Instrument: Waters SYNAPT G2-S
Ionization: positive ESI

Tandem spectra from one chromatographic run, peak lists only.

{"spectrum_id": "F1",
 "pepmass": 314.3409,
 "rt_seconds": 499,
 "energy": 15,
 "peakList": [[311.7963, 76], [274.1414, 41], [273.0392, 78], [241.1311, 100], [213.1272, 86], [195.1152, 41], [187.1120, 84], [158.8917, 57], [156.0564, 51], [123.0417, 49]]}

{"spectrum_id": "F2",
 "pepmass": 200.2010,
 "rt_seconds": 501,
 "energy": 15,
 "peakList": [[200.1991, 100], [176.1639, 67], [173.8460, 53], [167.9640, 63], [163.0124, 44], [162.0992, 63], [158.9951, 42], [135.1020, 69], [109.9065, 55], [102.0051, 64]]}

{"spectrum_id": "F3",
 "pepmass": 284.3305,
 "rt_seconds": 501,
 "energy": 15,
 "peakList": [[284.3311, 100], [270.1895, 4], [204.8470, 3], [188.1419, 4], [187.0045, 6], [175.8603, 3], [157.1096, 4], [146.0071, 4], [138.8918, 4], [117.9617, 3]]}

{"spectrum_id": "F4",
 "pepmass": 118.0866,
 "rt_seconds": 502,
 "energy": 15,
 "peakList": [[118.0912, 100]]}

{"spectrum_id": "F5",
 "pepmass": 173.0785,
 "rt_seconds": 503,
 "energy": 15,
 "peakList": [[158.0915, 100], [144.0814, 63], [137.0178, 87], [135.0918, 47], [133.0626, 77], [132.0533, 47], [123.0927, 53], [115.0544, 83], [104.0253, 83], [102.9712, 53]]}

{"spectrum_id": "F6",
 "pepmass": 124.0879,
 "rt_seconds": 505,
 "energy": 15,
 "peakList": [[117.7535, 93], [117.5248, 37], [111.8231, 44], [107.8996, 100]]}

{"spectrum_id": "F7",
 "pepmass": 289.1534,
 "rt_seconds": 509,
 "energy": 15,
 "peakList": [[275.9021, 43], [263.1116, 74], [246.7498, 41], [217.1371, 38], [199.1941, 41], [187.8207, 61], [168.9045, 46], [139.0411, 38], [115.8951, 100], [114.8973, 65]]}

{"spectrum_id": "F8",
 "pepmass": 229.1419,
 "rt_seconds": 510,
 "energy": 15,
 "peakList": [[214.8241, 93], [202.0818, 100], [199.1104, 78], [159.0904, 89], [144.0787, 63], [142.0869, 82], [130.0479, 100], [123.0393, 78], [110.0900, 63], [100.9589, 89]]}

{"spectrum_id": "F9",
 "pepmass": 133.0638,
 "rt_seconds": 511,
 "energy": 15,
 "peakList": [[128.9698, 61], [126.9619, 100], [120.0839, 61], [117.9615, 65], [117.0327, 91], [107.9359, 72], [101.9480, 87]]}

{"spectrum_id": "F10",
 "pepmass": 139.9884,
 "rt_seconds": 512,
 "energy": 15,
 "peakList": [[137.8530, 76], [134.0347, 100], [133.9089, 19], [131.8545, 13], [127.8944, 19], [123.9078, 13], [119.9725, 32], [116.8685, 24], [112.8564, 17], [111.0218, 29]]}

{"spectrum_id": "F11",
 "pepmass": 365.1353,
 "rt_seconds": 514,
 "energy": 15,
 "peakList": [[365.1338, 74], [359.9712, 49], [327.1907, 49], [327.1766, 98], [251.0527, 100], [244.8548, 83], [222.9128, 49], [215.8450, 60], [213.0058, 60], [140.0504, 55]]}

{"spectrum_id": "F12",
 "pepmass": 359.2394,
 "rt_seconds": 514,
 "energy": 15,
 "peakList": [[359.2444, 67], [359.2383, 100], [320.2075, 8], [249.1089, 19], [241.2730, 10], [229.0346, 10], [203.1083, 25], [120.0894, 15], [104.0591, 10], [103.0549, 15]]}

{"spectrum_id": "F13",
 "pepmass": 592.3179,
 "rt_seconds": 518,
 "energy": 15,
 "peakList": [[592.3240, 100], [592.3092, 30], [534.2147, 16], [476.9215, 18], [467.9782, 16], [454.6698, 17], [348.8530, 29], [345.2303, 33], [324.8230, 17], [255.0101, 30]]}

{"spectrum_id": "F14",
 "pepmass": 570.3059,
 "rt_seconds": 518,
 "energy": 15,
 "peakList": [[570.3065, 100], [551.3036, 13], [488.8342, 6], [441.9584, 8], [437.2183, 7], [331.1657, 6], [311.2916, 9], [243.1567, 9], [216.1533, 7], [169.0868, 6]]}

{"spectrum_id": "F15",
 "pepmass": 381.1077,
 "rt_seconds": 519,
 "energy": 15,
 "peakList": [[342.1146, 62], [314.0676, 57], [310.2692, 88], [306.1339, 100], [300.1208, 45], [259.2421, 100], [241.7457, 74], [214.0558, 50], [202.0258, 55], [148.0406, 67]]}

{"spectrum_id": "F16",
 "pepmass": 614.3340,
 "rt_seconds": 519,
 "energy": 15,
 "peakList": [[614.3427, 100], [591.2996, 69], [391.7373, 48], [351.0367, 74], [283.2660, 59], [227.1998, 54], [192.0009, 49], [186.1237, 56], [184.8943, 85], [168.9852, 66]]}

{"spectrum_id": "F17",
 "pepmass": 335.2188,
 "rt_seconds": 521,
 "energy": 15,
 "peakList": [[335.2231, 100], [335.2178, 44], [302.9491, 28], [290.3035, 28], [284.8188, 46], [271.2005, 41], [236.7628, 37], [233.0121, 28], [223.0053, 31], [167.0157, 30]]}

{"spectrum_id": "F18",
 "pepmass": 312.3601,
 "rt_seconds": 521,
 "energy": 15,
 "peakList": [[312.3605, 100], [296.3386, 7], [257.1037, 11], [207.0833, 7], [203.1306, 11], [180.0843, 9], [167.0779, 6], [131.0768, 8], [113.9999, 22], [103.0559, 7]]}

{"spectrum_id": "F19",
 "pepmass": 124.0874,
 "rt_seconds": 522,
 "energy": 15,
 "peakList": [[123.9910, 100]]}

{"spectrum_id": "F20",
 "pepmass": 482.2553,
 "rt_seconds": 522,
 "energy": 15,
 "peakList": [[463.3739, 85], [441.2905, 54], [385.1855, 100], [360.7938, 77], [358.7909, 69], [343.1299, 65], [340.2939, 67], [337.1123, 52], [215.2544, 71], [215.0729, 54]]}

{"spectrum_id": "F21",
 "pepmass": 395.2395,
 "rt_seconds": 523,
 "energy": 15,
 "peakList": [[395.2433, 100], [355.2015, 51], [339.2163, 64], [265.0667, 47], [238.0088, 54], [232.0912, 56], [213.0512, 54], [205.8741, 44], [172.9896, 61], [101.0953, 56]]}

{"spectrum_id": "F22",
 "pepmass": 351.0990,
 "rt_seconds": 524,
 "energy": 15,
 "peakList": [[324.6595, 70], [311.2008, 77], [273.0556, 70], [270.1005, 77], [243.2945, 72], [225.9626, 89], [197.8785, 67], [140.8535, 70], [129.9468, 100], [113.0701, 70]]}

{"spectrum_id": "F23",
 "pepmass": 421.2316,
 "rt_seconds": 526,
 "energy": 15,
 "peakList": [[421.2283, 94], [383.1853, 42], [375.1292, 35], [359.7927, 67], [321.1463, 100], [308.1688, 69], [295.2011, 44], [224.0161, 29], [221.0585, 62], [199.1456, 31]]}

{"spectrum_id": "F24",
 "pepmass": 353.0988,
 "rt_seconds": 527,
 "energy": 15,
 "peakList": [[330.0157, 73], [271.1670, 58], [250.0700, 55], [187.1482, 68], [184.8941, 60], [181.0747, 52], [169.1015, 58], [166.1062, 100], [133.0614, 85], [122.0570, 55]]}

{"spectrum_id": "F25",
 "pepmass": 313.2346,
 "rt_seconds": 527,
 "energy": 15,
 "peakList": [[313.2325, 77], [274.1593, 48], [268.1697, 32], [219.1352, 27], [201.8571, 38], [194.0970, 59], [155.0071, 27], [148.0874, 100], [146.0968, 59], [134.0258, 42]]}

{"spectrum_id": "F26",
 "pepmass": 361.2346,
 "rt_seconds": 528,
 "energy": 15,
 "peakList": [[361.2378, 100], [285.0905, 29], [276.7921, 44], [276.1205, 48], [263.2910, 29], [240.2650, 26], [216.8866, 39], [197.1904, 27], [196.9727, 41], [185.8424, 38]]}

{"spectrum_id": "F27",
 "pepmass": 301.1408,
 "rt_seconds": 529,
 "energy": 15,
 "peakList": [[292.9328, 75], [282.7153, 70], [264.9387, 84], [228.1282, 100], [203.7661, 74], [190.8165, 75], [164.0996, 84], [117.9924, 79], [110.9859, 98], [108.9829, 82]]}

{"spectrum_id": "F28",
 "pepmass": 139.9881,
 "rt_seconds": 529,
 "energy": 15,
 "peakList": [[123.0854, 40], [121.0318, 100], [118.9668, 85]]}

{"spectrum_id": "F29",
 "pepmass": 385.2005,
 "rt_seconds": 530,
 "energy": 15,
 "peakList": [[385.1951, 19], [318.8453, 14], [314.1742, 22], [313.1797, 100], [290.8739, 59], [269.2422, 36], [268.7446, 20], [240.8724, 19], [223.0040, 21], [156.0113, 28]]}

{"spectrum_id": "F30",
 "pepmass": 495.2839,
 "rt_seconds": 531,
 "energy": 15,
 "peakList": [[454.3018, 49], [435.3032, 59], [413.4022, 34], [393.1618, 38], [365.2018, 100], [326.2326, 41], [316.8573, 43], [227.2006, 67], [184.8904, 53], [184.8863, 70]]}

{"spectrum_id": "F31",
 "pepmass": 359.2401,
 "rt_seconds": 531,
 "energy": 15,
 "peakList": [[359.2397, 100], [323.2295, 5], [290.2125, 7], [253.2389, 6], [224.0238, 5], [217.8444, 7], [206.1094, 5], [196.0198, 5], [179.0131, 5], [142.0831, 4]]}

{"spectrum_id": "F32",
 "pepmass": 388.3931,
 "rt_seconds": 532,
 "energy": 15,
 "peakList": [[388.3961, 53], [372.0247, 65], [367.3141, 62], [346.2797, 100], [297.3357, 72], [296.3254, 57], [287.2512, 60], [278.3306, 65], [219.8886, 55], [162.9810, 59]]}

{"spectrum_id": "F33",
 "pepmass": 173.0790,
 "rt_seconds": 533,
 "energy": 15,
 "peakList": [[159.1044, 73], [159.0641, 39], [147.0461, 80], [144.0827, 100], [134.0675, 32], [132.0540, 34], [121.0754, 45], [115.0565, 64], [105.0450, 45], [103.0542, 80]]}

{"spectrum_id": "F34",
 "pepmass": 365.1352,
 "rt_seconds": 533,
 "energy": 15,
 "peakList": [[365.1355, 100], [357.7805, 44], [307.6895, 61], [293.2269, 64], [277.2119, 49], [198.1363, 39], [183.8900, 48], [166.1667, 49], [112.9913, 58], [106.0738, 36]]}

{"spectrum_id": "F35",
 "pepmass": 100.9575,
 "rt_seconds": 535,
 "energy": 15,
 "peakList": [[100.0782, 100]]}

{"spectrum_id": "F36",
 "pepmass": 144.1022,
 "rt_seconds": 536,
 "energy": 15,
 "peakList": [[144.1039, 100], [116.0563, 16], [115.0555, 34]]}

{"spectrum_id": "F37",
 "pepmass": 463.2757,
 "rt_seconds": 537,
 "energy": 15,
 "peakList": [[463.2728, 100], [446.1307, 21], [416.3615, 16], [393.2639, 13], [392.0140, 17], [339.8504, 13], [260.7316, 13], [207.0630, 13], [203.0618, 14], [165.9065, 16]]}

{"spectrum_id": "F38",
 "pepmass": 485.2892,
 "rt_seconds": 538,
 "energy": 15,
 "peakList": [[485.2879, 100], [444.2462, 8], [441.1425, 8], [434.4462, 5], [414.4423, 8], [363.0560, 7], [310.2801, 6], [257.1341, 11], [189.1229, 17], [184.8893, 8]]}

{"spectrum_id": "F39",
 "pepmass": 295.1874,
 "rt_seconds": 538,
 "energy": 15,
 "peakList": [[279.1218, 57], [239.8972, 45], [235.0088, 55], [218.2240, 57], [198.1901, 50], [198.1301, 100], [149.0234, 81], [148.0862, 50], [148.0760, 90], [145.0802, 71]]}

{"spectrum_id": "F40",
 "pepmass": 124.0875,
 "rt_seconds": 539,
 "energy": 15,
 "peakList": [[124.0884, 100]]}

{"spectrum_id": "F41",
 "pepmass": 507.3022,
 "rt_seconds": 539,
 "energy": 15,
 "peakList": [[507.3024, 93], [464.0521, 65], [348.7920, 49], [308.1805, 100], [304.9304, 73], [243.1235, 76], [227.1978, 89], [204.0609, 55], [133.1619, 55], [123.1162, 51]]}

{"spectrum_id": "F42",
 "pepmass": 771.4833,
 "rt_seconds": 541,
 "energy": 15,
 "peakList": [[771.4836, 100], [685.3730, 2], [569.0865, 1], [531.8058, 2], [432.7625, 3], [327.2617, 1], [267.3274, 1], [257.2694, 1], [246.7735, 1], [186.9983, 2]]}

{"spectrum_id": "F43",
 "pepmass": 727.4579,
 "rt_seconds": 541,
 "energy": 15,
 "peakList": [[727.4578, 100], [723.2291, 1], [642.3668, 1], [642.3466, 1], [641.3599, 1], [641.3489, 2], [479.2413, 1], [463.2500, 1], [287.1444, 1], [199.0941, 1]]}

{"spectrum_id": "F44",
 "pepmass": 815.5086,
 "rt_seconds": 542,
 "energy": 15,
 "peakList": [[815.5063, 100], [729.4073, 11], [705.7194, 5], [639.6303, 6], [625.7130, 6], [554.2181, 5], [536.6044, 7], [473.4123, 5], [360.7208, 8], [184.0720, 10]]}

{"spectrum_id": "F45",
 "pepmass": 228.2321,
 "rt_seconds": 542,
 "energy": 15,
 "peakList": [[228.2318, 100], [202.1192, 16], [146.0683, 9], [138.9831, 34], [136.9854, 6], [116.1064, 11]]}

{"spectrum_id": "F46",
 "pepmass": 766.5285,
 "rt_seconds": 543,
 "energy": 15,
 "peakList": [[766.5186, 38], [749.5065, 13], [737.2369, 13], [676.5922, 13], [587.8411, 17], [580.4642, 13], [573.3127, 22], [415.8841, 100], [133.0981, 15], [103.0538, 11]]}

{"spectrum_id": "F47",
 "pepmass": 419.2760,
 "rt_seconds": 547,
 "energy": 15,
 "peakList": [[419.2769, 100], [365.0977, 1], [341.2730, 1], [333.1721, 3], [307.7042, 1], [293.1350, 2], [247.9282, 2], [171.0626, 1], [168.9842, 2], [149.0252, 1]]}

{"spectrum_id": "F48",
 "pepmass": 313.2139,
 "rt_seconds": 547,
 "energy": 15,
 "peakList": [[313.2181, 49], [292.8698, 100], [198.9181, 46], [185.8883, 44], [181.8491, 46], [146.0995, 72], [135.0893, 46], [134.0632, 69], [132.0771, 45], [129.0702, 79]]}

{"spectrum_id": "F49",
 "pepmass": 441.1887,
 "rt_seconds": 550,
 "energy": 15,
 "peakList": [[403.3898, 81], [345.3883, 57], [325.9910, 63], [323.0805, 70], [310.0828, 52], [309.1956, 100], [232.8147, 76], [219.0517, 74], [187.8572, 59], [123.0927, 52]]}

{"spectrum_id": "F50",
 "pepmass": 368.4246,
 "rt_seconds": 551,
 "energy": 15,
 "peakList": [[368.4247, 100], [304.8466, 4], [301.8813, 4], [282.8771, 4], [215.1385, 3], [155.0834, 3], [131.9842, 4], [121.0667, 3], [117.0675, 5], [105.0715, 5]]}

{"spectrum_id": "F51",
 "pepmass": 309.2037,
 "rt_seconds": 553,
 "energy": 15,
 "peakList": [[297.8998, 55], [297.1394, 39], [249.0226, 45], [235.1003, 40], [226.1475, 42], [197.9113, 100], [195.2160, 39], [136.0895, 40], [128.0760, 39], [124.8694, 68]]}

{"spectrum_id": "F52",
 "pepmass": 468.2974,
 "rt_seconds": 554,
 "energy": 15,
 "peakList": [[428.1830, 76], [427.1776, 100], [315.1590, 55], [277.2009, 64], [269.2485, 68], [176.9943, 35], [171.1378, 39], [157.1205, 59], [130.0779, 55], [102.1388, 94]]}

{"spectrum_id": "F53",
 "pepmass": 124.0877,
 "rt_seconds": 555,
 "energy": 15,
 "peakList": [[124.0875, 100], [106.2152, 94]]}

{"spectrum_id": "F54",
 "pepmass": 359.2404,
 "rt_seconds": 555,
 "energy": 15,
 "peakList": [[359.2398, 100], [340.3019, 7], [220.1009, 4], [192.0970, 4], [186.9131, 4], [184.0098, 5], [160.9789, 7], [142.9699, 4], [129.0724, 6], [103.0555, 4]]}

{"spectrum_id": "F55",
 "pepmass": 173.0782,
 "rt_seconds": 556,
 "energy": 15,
 "peakList": [[160.0901, 51], [146.0932, 35], [142.0778, 58], [134.0712, 100], [133.0634, 60], [131.0856, 33], [116.0485, 35]]}

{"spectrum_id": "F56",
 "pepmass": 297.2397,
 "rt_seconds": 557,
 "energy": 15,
 "peakList": [[297.2432, 60], [297.2368, 100], [280.9412, 58], [273.7668, 22], [242.2911, 21], [235.1691, 28], [219.8639, 20], [200.0965, 30], [154.9716, 23], [129.0241, 23]]}

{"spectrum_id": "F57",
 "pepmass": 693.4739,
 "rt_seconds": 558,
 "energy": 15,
 "peakList": [[693.4727, 100], [680.3290, 2], [632.8257, 2], [617.8937, 2], [608.5552, 1], [596.2028, 1], [418.1616, 1], [388.9481, 2], [291.9671, 2], [232.8846, 2]]}

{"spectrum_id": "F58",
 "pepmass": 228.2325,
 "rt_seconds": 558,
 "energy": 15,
 "peakList": [[228.2321, 100], [190.1045, 48], [170.0972, 34], [169.0991, 49], [159.0926, 55], [158.0841, 39], [145.8962, 49], [144.0844, 54], [118.8400, 34], [107.8874, 48]]}

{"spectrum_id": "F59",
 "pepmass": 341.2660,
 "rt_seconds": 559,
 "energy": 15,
 "peakList": [[341.2661, 100], [332.8004, 5], [302.1387, 5], [301.0731, 9], [271.8529, 6], [242.0700, 8], [186.1387, 6], [173.0807, 5], [170.9436, 6], [109.1040, 7]]}

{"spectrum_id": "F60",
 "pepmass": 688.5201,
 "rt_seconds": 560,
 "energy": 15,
 "peakList": [[684.5343, 60], [630.6520, 56], [620.1130, 40], [607.3573, 100], [538.3010, 55], [528.1191, 55], [429.1782, 45], [415.9970, 39], [280.1803, 54], [174.9998, 51]]}

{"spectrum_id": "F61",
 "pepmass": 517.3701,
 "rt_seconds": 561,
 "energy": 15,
 "peakList": [[517.3698, 100]]}

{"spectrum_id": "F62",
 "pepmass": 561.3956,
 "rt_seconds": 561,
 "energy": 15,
 "peakList": [[561.3955, 100], [523.1725, 5], [429.8895, 3], [426.7820, 2], [404.1027, 3], [312.3262, 3], [271.9319, 4], [213.9855, 3], [201.8615, 4], [192.0013, 3]]}

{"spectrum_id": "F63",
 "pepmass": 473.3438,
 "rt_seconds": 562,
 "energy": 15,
 "peakList": [[473.3436, 100]]}

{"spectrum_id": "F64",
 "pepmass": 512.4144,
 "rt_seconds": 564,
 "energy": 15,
 "peakList": [[470.2212, 67], [454.3260, 82], [422.7909, 91], [338.8364, 100], [318.9563, 56], [311.2204, 60], [241.9973, 69], [240.9194, 58], [208.0340, 53], [158.9666, 78]]}

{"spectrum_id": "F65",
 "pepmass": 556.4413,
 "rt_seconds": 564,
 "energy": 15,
 "peakList": [[510.3172, 68], [377.1694, 100], [354.8185, 72], [327.2278, 83], [296.0865, 70], [217.2028, 94], [201.8643, 66], [185.8909, 100], [166.0840, 68], [136.0768, 72]]}

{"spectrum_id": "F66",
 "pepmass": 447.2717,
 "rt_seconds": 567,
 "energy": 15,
 "peakList": [[447.2682, 100], [390.1990, 17], [344.1348, 17], [331.3151, 42], [319.3390, 19], [317.1651, 24], [195.0007, 20], [184.8903, 47], [151.1107, 28], [128.9556, 18]]}

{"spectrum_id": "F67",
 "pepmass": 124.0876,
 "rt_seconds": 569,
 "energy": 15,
 "peakList": [[124.0852, 100], [119.8535, 82], [119.0066, 55], [118.1125, 66], [114.9703, 50], [113.9767, 87], [113.9060, 61], [111.0602, 50], [107.1427, 55], [105.0620, 42]]}

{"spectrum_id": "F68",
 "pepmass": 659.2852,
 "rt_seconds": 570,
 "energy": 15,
 "peakList": [[659.2846, 100], [615.0860, 13], [593.7716, 11], [494.2888, 11], [477.1085, 12], [319.7920, 12], [245.9709, 11], [231.8764, 11], [199.1632, 12], [184.8906, 26]]}

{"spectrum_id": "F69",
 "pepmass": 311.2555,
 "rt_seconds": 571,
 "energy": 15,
 "peakList": [[311.2560, 100], [285.2928, 10], [274.1997, 10], [256.2247, 9], [242.0745, 10], [184.8911, 8], [184.8845, 8], [173.1084, 12], [158.0938, 8], [129.0719, 9]]}

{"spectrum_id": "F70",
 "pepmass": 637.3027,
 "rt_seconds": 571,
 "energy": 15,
 "peakList": [[637.3051, 77], [581.2333, 58], [525.1800, 30], [457.9522, 24], [454.8878, 27], [337.0226, 100], [326.9667, 31], [283.2657, 26], [184.8895, 38], [153.0930, 28]]}

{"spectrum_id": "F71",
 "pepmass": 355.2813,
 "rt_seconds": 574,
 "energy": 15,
 "peakList": [[355.2822, 100], [345.2196, 2], [321.6560, 2], [301.8676, 3], [257.1626, 2], [246.9141, 2], [244.9673, 2], [241.8551, 2], [197.1814, 2], [147.1386, 2]]}

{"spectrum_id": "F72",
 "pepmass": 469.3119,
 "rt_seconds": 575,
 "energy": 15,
 "peakList": [[469.3138, 100], [430.2029, 7], [429.2051, 3], [331.1255, 3], [329.0990, 5], [328.0490, 9], [279.8672, 3], [200.8594, 4], [178.9625, 4], [109.0987, 4]]}

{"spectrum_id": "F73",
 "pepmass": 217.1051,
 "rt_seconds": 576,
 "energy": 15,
 "peakList": [[217.1056, 53], [201.0454, 53], [183.0992, 55], [174.1003, 64], [170.0720, 62], [149.1079, 100], [146.0757, 48], [135.0930, 45], [124.0863, 76], [100.1172, 68]]}

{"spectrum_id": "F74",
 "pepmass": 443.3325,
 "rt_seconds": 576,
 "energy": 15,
 "peakList": [[443.3340, 100], [403.2008, 7], [384.1659, 10], [359.7076, 10], [289.7238, 8], [242.8514, 8], [200.8626, 10], [184.8909, 16], [174.9215, 8], [123.0920, 8]]}

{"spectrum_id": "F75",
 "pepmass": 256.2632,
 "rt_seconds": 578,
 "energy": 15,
 "peakList": [[256.2602, 80], [222.2754, 48], [215.1709, 48], [198.1030, 52], [197.0995, 48], [170.0630, 44], [162.1484, 48], [160.0984, 100], [130.1201, 59], [124.0717, 49]]}

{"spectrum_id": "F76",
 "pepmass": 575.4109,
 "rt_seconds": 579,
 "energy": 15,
 "peakList": [[575.4102, 100], [534.3474, 9], [497.0214, 10], [479.2064, 7], [445.2910, 7], [399.9162, 8], [371.2018, 11], [361.7891, 7], [349.0048, 7], [231.1707, 9]]}

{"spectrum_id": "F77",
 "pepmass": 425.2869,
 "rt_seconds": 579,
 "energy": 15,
 "peakList": [[425.2881, 100], [385.2676, 8], [329.1673, 8], [316.7750, 11], [315.1243, 9], [315.1173, 10], [198.1849, 10], [163.0347, 8], [150.0541, 8], [131.0899, 9]]}

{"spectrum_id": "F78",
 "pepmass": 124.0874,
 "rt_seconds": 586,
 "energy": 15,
 "peakList": [[124.0855, 100], [117.1510, 43], [116.9235, 25], [113.0796, 47], [113.0609, 32], [109.9063, 31], [108.0631, 61], [107.9971, 26], [102.8716, 25], [101.0513, 25]]}

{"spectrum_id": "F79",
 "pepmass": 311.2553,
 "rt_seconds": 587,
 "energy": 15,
 "peakList": [[311.2574, 100], [297.3311, 31], [238.1510, 41], [184.8882, 32], [184.1165, 28], [168.9639, 28], [162.0827, 25], [159.0880, 39], [142.9425, 38], [131.0601, 28]]}

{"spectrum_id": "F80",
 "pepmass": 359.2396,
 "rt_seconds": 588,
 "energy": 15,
 "peakList": [[359.2381, 100], [331.1073, 3], [320.2033, 4], [299.1800, 3], [258.1138, 3], [249.0481, 2], [246.0709, 3], [242.2785, 3], [218.0758, 3], [186.9132, 2]]}

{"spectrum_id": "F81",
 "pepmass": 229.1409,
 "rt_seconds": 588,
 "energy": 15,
 "peakList": [[229.1408, 100], [224.8053, 15], [213.2412, 21], [212.2350, 14], [210.1194, 14], [172.0890, 26], [149.0755, 14], [133.0717, 20], [131.0734, 24], [109.1016, 15]]}

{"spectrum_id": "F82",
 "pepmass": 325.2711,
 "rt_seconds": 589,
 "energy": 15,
 "peakList": [[325.2717, 100], [298.9698, 11], [291.2026, 10], [289.1231, 10], [282.9890, 10], [252.7130, 12], [247.2306, 11], [197.8929, 11], [142.8366, 10], [113.0742, 11]]}

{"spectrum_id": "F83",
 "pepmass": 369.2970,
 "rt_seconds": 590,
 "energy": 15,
 "peakList": [[369.2969, 100], [315.9002, 7], [311.1250, 8], [245.0438, 7], [232.9714, 7], [197.0339, 7], [184.8850, 13], [166.8237, 8], [134.8833, 9], [123.1003, 11]]}

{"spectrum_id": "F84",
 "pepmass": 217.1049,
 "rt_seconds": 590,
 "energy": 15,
 "peakList": [[217.1059, 100], [192.1135, 22], [190.0863, 22], [175.0966, 32], [174.1241, 21], [170.0473, 29], [160.0847, 32], [156.0836, 28], [143.0731, 22], [128.0625, 53]]}

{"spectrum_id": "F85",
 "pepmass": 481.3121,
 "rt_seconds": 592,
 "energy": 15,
 "peakList": [[481.3182, 42], [442.2911, 98], [441.2970, 68], [346.0362, 61], [316.1100, 95], [311.1308, 100], [304.8555, 43], [304.8043, 50], [174.0121, 48], [150.9774, 73]]}

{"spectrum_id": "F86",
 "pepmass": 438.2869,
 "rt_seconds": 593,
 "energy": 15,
 "peakList": [[345.1855, 63], [313.2758, 67], [311.1319, 66], [311.1256, 54], [253.1763, 74], [235.8117, 97], [227.0350, 83], [207.0769, 77], [184.8918, 100], [117.0706, 79]]}

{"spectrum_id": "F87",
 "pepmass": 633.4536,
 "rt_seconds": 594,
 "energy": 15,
 "peakList": [[633.4542, 100], [596.6005, 1], [596.4678, 1], [498.7627, 1], [474.1355, 1], [348.6630, 1], [342.0717, 1], [304.9016, 1], [265.8893, 1], [120.0061, 1]]}

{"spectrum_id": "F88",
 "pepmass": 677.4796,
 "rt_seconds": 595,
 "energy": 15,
 "peakList": [[677.4794, 100], [649.0167, 9], [643.7218, 6], [619.4295, 6], [563.4021, 6], [424.8961, 6], [400.8648, 8], [200.8666, 7], [193.0932, 6], [185.8851, 7]]}

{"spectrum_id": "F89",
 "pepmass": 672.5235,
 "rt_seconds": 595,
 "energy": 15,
 "peakList": [[642.9041, 26], [546.8117, 30], [484.8250, 48], [463.7929, 25], [413.2970, 31], [402.8619, 25], [316.7710, 34], [286.9447, 34], [184.8896, 32], [131.1293, 100]]}

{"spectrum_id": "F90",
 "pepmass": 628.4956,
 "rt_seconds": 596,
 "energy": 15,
 "peakList": [[616.3196, 46], [612.3874, 53], [529.8859, 63], [501.6559, 51], [370.0055, 76], [243.0516, 100], [217.8385, 38], [190.9139, 41], [185.0101, 38], [106.9517, 68]]}

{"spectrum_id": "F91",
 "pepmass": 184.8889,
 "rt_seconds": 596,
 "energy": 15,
 "peakList": [[173.0917, 100], [172.1841, 42], [171.1026, 53], [170.0603, 63], [169.0805, 55], [168.0747, 39], [156.0798, 100], [143.0747, 44], [120.0818, 68], [111.0114, 68]]}

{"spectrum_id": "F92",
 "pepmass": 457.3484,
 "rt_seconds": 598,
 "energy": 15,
 "peakList": [[457.3493, 100], [455.5134, 1], [407.9399, 1], [400.8211, 1], [396.9077, 1], [395.7203, 1], [295.7758, 1], [176.1430, 1], [172.8474, 1], [128.8741, 1]]}

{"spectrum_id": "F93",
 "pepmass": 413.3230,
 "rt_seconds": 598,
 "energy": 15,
 "peakList": [[413.3233, 100], [388.0734, 1], [337.8891, 1], [329.3287, 1], [318.9020, 1], [309.1436, 1], [303.3181, 1], [297.2790, 1], [287.2385, 1], [151.1006, 1]]}

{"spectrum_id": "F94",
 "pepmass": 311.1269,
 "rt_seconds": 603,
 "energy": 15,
 "peakList": [[311.1237, 55], [286.1664, 100], [284.8172, 57], [252.1995, 57], [250.2197, 75], [211.1450, 69], [208.0329, 90], [198.8697, 59], [184.8914, 98], [182.8993, 55]]}

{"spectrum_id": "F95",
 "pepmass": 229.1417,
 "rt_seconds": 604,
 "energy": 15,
 "peakList": [[188.1163, 58], [174.1026, 56], [159.1017, 58], [158.0943, 100], [132.0645, 56], [128.0518, 62], [123.1032, 66], [119.0580, 58], [117.0722, 58], [109.0760, 94]]}

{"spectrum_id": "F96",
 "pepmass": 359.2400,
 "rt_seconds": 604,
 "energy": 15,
 "peakList": [[359.2432, 100], [357.0691, 4], [276.2731, 4], [256.2318, 3], [236.1208, 3], [231.1005, 4], [187.1090, 3], [158.9666, 2], [156.0454, 4], [133.1029, 2]]}

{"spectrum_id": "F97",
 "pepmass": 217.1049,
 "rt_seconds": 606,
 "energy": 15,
 "peakList": [[191.1637, 79], [190.7958, 84], [178.1259, 91], [173.1845, 72], [160.1149, 81], [160.0893, 91], [143.0729, 100], [134.0711, 76], [131.0728, 83], [110.1259, 81]]}

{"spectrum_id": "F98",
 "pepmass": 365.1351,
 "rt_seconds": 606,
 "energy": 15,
 "peakList": [[365.1405, 37], [348.7885, 41], [327.2303, 33], [318.0423, 100], [311.7916, 36], [300.0028, 42], [280.7893, 40], [258.0183, 52], [194.0542, 37], [161.1420, 39]]}

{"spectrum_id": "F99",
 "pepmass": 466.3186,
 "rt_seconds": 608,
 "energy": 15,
 "peakList": [[466.3143, 100], [406.7899, 50], [379.1046, 70], [321.9001, 57], [314.2865, 55], [314.0930, 42], [306.9327, 24], [266.9239, 41], [222.0312, 25], [184.8896, 22]]}

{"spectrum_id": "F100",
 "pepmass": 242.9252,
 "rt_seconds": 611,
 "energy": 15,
 "peakList": [[227.1305, 92], [227.0284, 75], [224.1190, 58], [184.8851, 54], [184.0898, 56], [161.0537, 67], [134.0940, 100], [133.0874, 54], [133.0639, 77], [124.0874, 62]]}

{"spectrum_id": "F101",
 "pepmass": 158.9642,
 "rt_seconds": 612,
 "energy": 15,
 "peakList": [[145.0774, 47], [136.0881, 42], [132.0435, 53], [122.0796, 40], [121.0768, 100], [116.0586, 34], [103.0533, 40]]}

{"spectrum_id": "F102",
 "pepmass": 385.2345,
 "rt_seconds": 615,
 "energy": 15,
 "peakList": [[353.2738, 57], [343.1298, 100], [336.0777, 42], [333.7582, 27], [325.3298, 26], [318.8808, 48], [285.1253, 36], [274.2600, 26], [218.0306, 62], [184.8883, 49]]}

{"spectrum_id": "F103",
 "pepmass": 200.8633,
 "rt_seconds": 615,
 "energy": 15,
 "peakList": [[186.0462, 52], [171.0877, 79], [169.0733, 50], [160.0871, 85], [159.0919, 50], [153.9747, 50], [134.0703, 56], [128.0467, 44], [119.0612, 83], [100.0843, 100]]}

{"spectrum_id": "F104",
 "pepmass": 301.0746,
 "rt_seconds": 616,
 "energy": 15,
 "peakList": [[258.2189, 50], [256.1512, 48], [243.1644, 50], [232.8062, 52], [214.0696, 46], [212.1268, 67], [200.8625, 52], [184.8939, 50], [184.8891, 100], [113.0750, 56]]}

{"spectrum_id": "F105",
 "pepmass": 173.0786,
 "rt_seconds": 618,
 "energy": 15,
 "peakList": [[160.1103, 64], [160.0848, 95], [159.1024, 84], [158.0999, 64], [157.0737, 100], [146.0967, 64], [143.0773, 36], [139.0288, 56], [136.0882, 71], [132.0809, 53]]}

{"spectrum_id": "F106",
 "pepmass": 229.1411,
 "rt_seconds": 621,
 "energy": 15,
 "peakList": [[229.1400, 57], [199.1016, 57], [189.1173, 64], [187.1214, 80], [181.0790, 64], [146.0624, 54], [135.0921, 100], [132.0464, 84], [131.0607, 82], [129.0701, 57]]}

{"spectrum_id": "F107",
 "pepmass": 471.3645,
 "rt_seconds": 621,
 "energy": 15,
 "peakList": [[471.3619, 100], [440.3734, 23], [415.1404, 24], [315.1393, 24], [279.1437, 25], [252.8739, 24], [216.8351, 38], [200.8633, 76], [176.0678, 30], [135.0046, 67]]}

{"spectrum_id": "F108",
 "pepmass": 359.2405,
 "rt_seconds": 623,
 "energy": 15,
 "peakList": [[359.2411, 100], [291.1268, 3], [268.2963, 4], [244.1702, 5], [240.2731, 7], [224.0312, 5], [175.0610, 5], [158.9647, 3], [135.0016, 5], [117.9368, 5]]}

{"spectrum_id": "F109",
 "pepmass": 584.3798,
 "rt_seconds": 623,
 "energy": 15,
 "peakList": [[584.3798, 100], [511.1183, 11], [438.3816, 10], [395.2834, 11], [368.0684, 17], [311.8308, 18], [244.9223, 17], [218.8288, 12], [197.0033, 13], [184.8929, 17]]}

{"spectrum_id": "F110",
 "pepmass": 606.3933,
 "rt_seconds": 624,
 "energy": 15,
 "peakList": [[515.3668, 56], [471.2178, 30], [447.3498, 31], [429.1103, 42], [390.1039, 34], [355.0704, 100], [344.8104, 31], [342.7495, 31], [266.0137, 31], [200.8630, 35]]}

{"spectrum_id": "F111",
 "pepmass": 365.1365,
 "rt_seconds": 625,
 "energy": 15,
 "peakList": [[365.1351, 74], [347.1241, 100], [325.1818, 70], [321.1817, 70], [310.1821, 85], [300.8832, 67], [235.1177, 88], [196.8805, 76], [185.8912, 67], [105.0712, 70]]}

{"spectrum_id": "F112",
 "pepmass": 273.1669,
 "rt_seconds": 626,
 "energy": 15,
 "peakList": [[273.1669, 100], [255.1206, 17], [240.0967, 15], [238.8484, 12], [213.0924, 14], [199.0996, 11], [175.1335, 11], [165.1320, 21], [137.0969, 13], [128.0616, 17]]}

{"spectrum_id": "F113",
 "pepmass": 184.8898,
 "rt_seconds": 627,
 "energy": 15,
 "peakList": [[158.0990, 48], [156.0557, 37], [155.0561, 29], [148.0858, 28], [145.0744, 59], [142.1175, 54], [130.0682, 100], [129.0553, 37], [125.0972, 35]]}

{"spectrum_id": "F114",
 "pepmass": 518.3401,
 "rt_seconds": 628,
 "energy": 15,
 "peakList": [[481.2422, 72], [462.6979, 85], [315.1316, 55], [302.3711, 66], [264.0289, 55], [237.0732, 100], [207.1261, 60], [201.1165, 85], [200.8648, 66], [176.9943, 55]]}

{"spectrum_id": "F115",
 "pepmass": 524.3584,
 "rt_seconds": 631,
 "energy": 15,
 "peakList": [[524.3579, 100], [447.9244, 6], [407.0893, 4], [400.0059, 3], [355.9392, 5], [355.7167, 3], [329.7014, 3], [260.8138, 4], [258.8170, 4], [175.1053, 4]]}

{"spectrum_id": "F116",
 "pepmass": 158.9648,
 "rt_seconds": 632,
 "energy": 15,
 "peakList": [[147.0808, 51], [146.0836, 29], [145.0760, 28], [142.0658, 33], [135.0907, 73], [133.0726, 31], [119.0593, 28], [115.0554, 100]]}

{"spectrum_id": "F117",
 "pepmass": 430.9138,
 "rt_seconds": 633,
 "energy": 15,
 "peakList": [[344.1384, 37], [320.8721, 30], [312.2886, 32], [311.2947, 100], [311.2869, 26], [209.1233, 31], [158.9638, 89], [151.1241, 35], [148.1016, 31], [145.0626, 35]]}

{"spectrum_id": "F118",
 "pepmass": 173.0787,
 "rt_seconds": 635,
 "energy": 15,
 "peakList": [[161.1885, 59], [160.0916, 75], [158.0940, 89], [157.0721, 66], [156.0562, 98], [144.0827, 59], [133.0651, 100], [132.0843, 100], [132.0555, 80], [114.0472, 55]]}
